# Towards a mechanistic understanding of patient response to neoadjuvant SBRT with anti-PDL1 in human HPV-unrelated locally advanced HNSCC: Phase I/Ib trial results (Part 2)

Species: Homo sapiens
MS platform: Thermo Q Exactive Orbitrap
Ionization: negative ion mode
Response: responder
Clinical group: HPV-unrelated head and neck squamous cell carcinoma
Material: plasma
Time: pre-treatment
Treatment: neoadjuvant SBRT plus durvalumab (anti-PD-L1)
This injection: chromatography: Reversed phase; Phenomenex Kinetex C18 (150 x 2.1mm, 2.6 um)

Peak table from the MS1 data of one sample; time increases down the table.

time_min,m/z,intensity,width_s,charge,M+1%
0.16,204.943,1.2e4,24,-,-
0.16,218.959,1.1e4,24,-,-
0.16,174.969,7.9e3,8,-,-
0.18,93.019,5.7e3,9,-,-
0.19,142.995,4.1e3,6,-,-
0.20,131.035,1.1e4,3,-,-
0.20,154.050,4.2e3,5,-,-
0.21,199.804,1.1e4,25,-,-
0.21,196.943,3.8e3,4,-,-
0.22,143.035,5.1e3,8,-,-
0.22,146.965,5.1e3,4,-,-
0.22,193.951,4.6e3,3,-,-
0.23,108.008,4.3e3,4,-,-
0.23,128.009,3.9e3,8,-,-
0.23,131.035,1.4e4,3,-,-
0.23,133.998,4.7e3,6,-,-
0.24,153.867,6.7e3,18,-,-
0.24,144.044,4.7e3,3,-,-
0.27,132.943,5.0e3,3,-,-
0.27,135.038,4.6e3,7,-,-
0.29,129.018,6.9e3,6,-,-
0.29,102.001,6.0e3,11,-,-
0.29,158.035,5.9e3,14,-,-
0.29,133.014,5.7e3,24,-,-
0.29,106.016,5.2e3,8,-,-
0.30,208.960,1.6e4,21,-,-
0.30,131.035,1.4e4,4,-,-
0.30,203.022,8.0e3,14,-,-
0.30,222.976,6.2e3,17,-,-
0.30,192.077,5.8e3,14,-,-
0.30,235.962,5.7e3,14,-,-
0.30,115.002,5.4e3,9,-,-
0.31,158.977,1.2e5,19,1,12
0.31,172.993,1.0e5,20,-,-
0.31,187.009,7.2e4,21,-,-
0.31,130.982,4.1e4,20,-,-
0.31,201.025,3.8e4,21,-,-
0.31,144.998,2.5e4,20,1,18
0.31,197.807,2.5e4,23,-,-
0.31,257.819,6.4e3,19,-,-
